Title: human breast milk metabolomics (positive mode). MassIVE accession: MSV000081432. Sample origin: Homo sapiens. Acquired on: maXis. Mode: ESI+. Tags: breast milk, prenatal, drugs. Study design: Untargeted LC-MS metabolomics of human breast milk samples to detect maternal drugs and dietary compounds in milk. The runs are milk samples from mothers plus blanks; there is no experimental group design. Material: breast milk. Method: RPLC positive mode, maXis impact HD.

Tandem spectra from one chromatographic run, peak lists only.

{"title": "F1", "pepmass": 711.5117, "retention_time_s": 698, "masses": [643.526,644.530,645.519,709.583,90.978,608.396,327.219,194.201,283.254,456.398,604.259,646.548,528.285,495.255,551.428,642.314,496.259,663.433,298.171,312.129,497.285,607.356,634.800,520.301,608.288,708.435,552.312,708.615], "heights": [1.000,0.548,0.189,0.112,0.101,0.096,0.085,0.080,0.073,0.071,0.068,0.068,0.067,0.063,0.061,0.059,0.057,0.057,0.056,0.056,0.056,0.052,0.052,0.051,0.051,0.051,0.049,0.049]}

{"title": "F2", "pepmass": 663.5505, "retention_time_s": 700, "masses": [663.552,205.102,311.349,93.070,335.252,261.257,121.068,247.201,310.282,454.745,482.302,169.167,551.407,183.121,248.215,433.280,592.501,271.158,166.097,207.132,309.290,597.839,189.010,475.303,419.305,121.098,283.278,619.361], "heights": [1.000,0.091,0.082,0.081,0.079,0.076,0.072,0.068,0.066,0.059,0.056,0.055,0.055,0.054,0.054,0.053,0.053,0.052,0.051,0.051,0.051,0.051,0.050,0.050,0.049,0.048,0.048,0.048]}

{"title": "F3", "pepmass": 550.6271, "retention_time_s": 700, "masses": [550.627,133.107,481.285,442.422,497.263,214.261,417.053,121.103,133.084,134.100,263.127,97.064,478.981,507.269,321.311,377.392,407.207,240.200,546.935,548.391,163.144,313.675,547.424,213.044,296.295,379.162,547.386,258.910], "heights": [1.000,0.144,0.136,0.135,0.133,0.129,0.127,0.107,0.105,0.105,0.103,0.090,0.090,0.090,0.088,0.086,0.086,0.084,0.084,0.082,0.080,0.080,0.080,0.078,0.078,0.078,0.078,0.076]}

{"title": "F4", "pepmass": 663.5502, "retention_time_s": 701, "masses": [663.550,311.283,609.285,277.214,175.148,163.118,205.101,133.084,245.083,291.241,491.276,552.546,447.483,310.269,653.442,661.491,359.192,209.119,459.202,661.444,520.335,291.147,310.297,529.366,552.331,593.500,247.200,439.187], "heights": [1.000,0.106,0.103,0.093,0.088,0.085,0.085,0.080,0.078,0.077,0.074,0.074,0.071,0.067,0.067,0.067,0.065,0.064,0.062,0.062,0.059,0.056,0.054,0.054,0.054,0.054,0.052,0.051]}

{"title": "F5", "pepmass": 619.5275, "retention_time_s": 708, "masses": [619.529,247.205,341.305,291.228,617.412,540.112,147.084,250.995,232.104,451.223,542.503,239.155,328.176,180.079,208.982,415.988,241.151,312.288,477.996,165.090,183.211,357.200,504.392,616.474,311.294,466.561,259.081,311.950], "heights": [1.000,0.086,0.082,0.072,0.061,0.057,0.056,0.052,0.050,0.050,0.050,0.048,0.047,0.046,0.044,0.044,0.043,0.043,0.043,0.042,0.041,0.041,0.041,0.041,0.040,0.040,0.039,0.039]}

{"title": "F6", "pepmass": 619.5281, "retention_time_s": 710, "masses": [619.529,247.207,295.142,167.107,250.905,429.205,201.149,261.255,617.480,310.314,318.988,603.685,573.388,544.483,540.006,177.138,197.087,261.159,293.014,475.289,617.542,321.242,557.431,533.329,597.994,616.347,384.350,205.195], "heights": [1.000,0.104,0.069,0.066,0.065,0.065,0.063,0.058,0.058,0.057,0.057,0.057,0.056,0.055,0.052,0.051,0.051,0.051,0.048,0.048,0.048,0.047,0.047,0.046,0.046,0.046,0.045,0.044]}

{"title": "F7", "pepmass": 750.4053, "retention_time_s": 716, "masses": [709.380,711.380,710.383,712.382,693.347], "heights": [1.000,0.500,0.463,0.137,0.046]}

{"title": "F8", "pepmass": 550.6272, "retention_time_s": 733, "masses": [550.628,147.118,217.129,184.886,298.358,195.133,235.133,145.096,415.211,144.095,427.168,461.270,253.193,255.062,158.103,459.346,193.080,183.119,411.178,268.305,393.239,199.143,284.126,161.067,319.133,323.147,191.105,366.103], "heights": [1.000,0.119,0.110,0.108,0.105,0.101,0.099,0.095,0.095,0.093,0.093,0.093,0.089,0.089,0.084,0.083,0.081,0.080,0.080,0.078,0.077,0.076,0.076,0.073,0.073,0.073,0.071,0.071]}

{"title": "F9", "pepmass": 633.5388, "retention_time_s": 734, "masses": [633.541,631.577,365.106,158.964,631.448,123.042,270.200,518.366,300.277,200.948,430.125,563.404,343.231,495.373,568.549,619.555,226.961,233.027,571.434,630.553,175.095,401.213,254.994,383.277,588.288,293.138,319.106,519.262], "heights": [1.000,0.144,0.138,0.116,0.116,0.096,0.095,0.095,0.093,0.092,0.092,0.081,0.080,0.080,0.080,0.080,0.076,0.076,0.076,0.076,0.075,0.072,0.070,0.070,0.070,0.069,0.067,0.064]}

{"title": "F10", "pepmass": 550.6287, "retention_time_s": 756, "masses": [550.627,547.337,548.591,420.211,548.435,487.661,461.337,182.904,251.134,338.168,207.026,298.328,530.837,547.546,381.268,276.022,254.097,391.168,138.068,283.121,337.233,523.348,548.538,310.375,403.993,299.263,547.411,317.755], "heights": [1.000,0.133,0.114,0.105,0.095,0.092,0.089,0.088,0.088,0.083,0.078,0.077,0.075,0.070,0.067,0.064,0.062,0.062,0.059,0.058,0.056,0.055,0.055,0.053,0.053,0.052,0.050,0.047]}

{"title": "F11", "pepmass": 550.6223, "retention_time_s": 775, "masses": [550.624,367.088,443.286,183.211,170.072,251.118,417.242,177.000,147.043,171.149,254.107,547.359,235.133,220.112,221.134,343.217,529.817,305.103,311.132,397.281,421.243,347.187,189.008,245.140,298.354,220.233,305.141,547.412], "heights": [1.000,0.108,0.104,0.101,0.100,0.100,0.096,0.092,0.087,0.087,0.081,0.081,0.076,0.072,0.071,0.071,0.071,0.070,0.070,0.068,0.068,0.067,0.066,0.066,0.066,0.063,0.063,0.063]}

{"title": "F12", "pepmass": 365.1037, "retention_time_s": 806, "masses": [365.102,90.978,139.869,172.101,336.170,268.217,266.147,307.150,319.166,347.197,162.046,346.260,309.128,153.054,292.209,363.249,162.994,237.148,196.079,322.306,158.961,231.092,203.066,363.204,324.356,184.892,109.102,182.892], "heights": [1.000,0.141,0.128,0.128,0.117,0.116,0.114,0.114,0.109,0.107,0.096,0.094,0.092,0.091,0.091,0.089,0.087,0.087,0.086,0.086,0.084,0.084,0.082,0.082,0.079,0.072,0.069,0.069]}

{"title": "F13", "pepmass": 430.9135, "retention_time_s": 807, "masses": [365.105,177.012,158.962,385.234,90.976,429.298,428.300,373.196,121.103,157.000,285.152,361.114,226.954,211.131,301.730,362.377,347.099,347.265,428.413,261.108,287.166,173.103,317.104,181.075,320.056,115.966,258.233,97.064], "heights": [1.000,0.355,0.208,0.133,0.127,0.120,0.117,0.113,0.108,0.108,0.104,0.104,0.102,0.101,0.101,0.099,0.097,0.095,0.093,0.092,0.092,0.090,0.090,0.088,0.084,0.081,0.081,0.079]}

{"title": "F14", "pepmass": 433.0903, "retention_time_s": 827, "masses": [365.105,431.273,162.999,161.018,158.962,294.948,374.171,365.280,172.097,146.985,231.095,90.982,339.184,348.109,230.114,341.175,333.123,177.013,226.956,367.097,241.039,271.221,431.127,309.073,227.957,374.224,245.043,366.116], "heights": [1.000,0.221,0.216,0.207,0.173,0.166,0.138,0.136,0.124,0.120,0.118,0.111,0.107,0.107,0.105,0.102,0.100,0.098,0.098,0.096,0.094,0.094,0.094,0.090,0.089,0.089,0.087,0.087]}

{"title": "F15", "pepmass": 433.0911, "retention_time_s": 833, "masses": [365.105,158.964,367.115,366.111,135.007,267.243,295.151,431.220,176.977,316.171,391.306,221.055,191.031,227.032,138.064,357.235,430.284,267.051,132.994,294.943,233.114,184.891,186.995,300.143,226.945,299.106,203.065,321.149], "heights": [1.000,0.242,0.163,0.147,0.132,0.126,0.123,0.122,0.107,0.107,0.098,0.096,0.095,0.095,0.092,0.092,0.092,0.091,0.089,0.086,0.085,0.083,0.083,0.083,0.082,0.082,0.079,0.079]}

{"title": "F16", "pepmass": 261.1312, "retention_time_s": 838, "masses": [261.130,245.157,161.104,168.078,145.067,103.057,74.944,90.976,142.082,183.096,189.091,164.117,159.108,230.876,128.059,147.080,132.055,167.073,204.109,175.041,184.100,149.061,158.084,128.983,206.122,162.992,115.964,190.096], "heights": [1.000,0.185,0.171,0.119,0.109,0.108,0.102,0.102,0.100,0.100,0.100,0.099,0.092,0.091,0.089,0.089,0.088,0.086,0.086,0.085,0.082,0.080,0.080,0.076,0.072,0.071,0.069,0.066]}

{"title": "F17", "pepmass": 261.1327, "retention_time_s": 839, "masses": [261.131,147.084,259.128,121.068,132.060,128.059,150.090,107.048,148.088,162.101,189.090,200.144,207.102,115.883,188.089,88.076,164.103,167.076,202.126,245.155,123.070,131.048,163.084,134.060,146.072,240.089,136.072,220.170], "heights": [1.000,0.080,0.080,0.076,0.071,0.068,0.067,0.065,0.062,0.062,0.062,0.060,0.060,0.058,0.058,0.057,0.057,0.057,0.057,0.056,0.054,0.054,0.054,0.053,0.053,0.053,0.052,0.052]}

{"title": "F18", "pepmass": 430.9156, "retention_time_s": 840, "masses": [365.107,158.966,226.952,366.110,177.014,147.006,429.274,191.029,375.240,203.066,156.022,182.959,133.090,240.077,107.968,387.190,291.035,368.154,184.890,364.376,388.251,186.053,429.321,119.007,203.111,247.122,330.151,175.037], "heights": [1.000,0.149,0.111,0.109,0.080,0.062,0.061,0.056,0.056,0.054,0.053,0.051,0.050,0.050,0.049,0.049,0.047,0.046,0.045,0.044,0.044,0.044,0.044,0.043,0.043,0.042,0.042,0.041]}
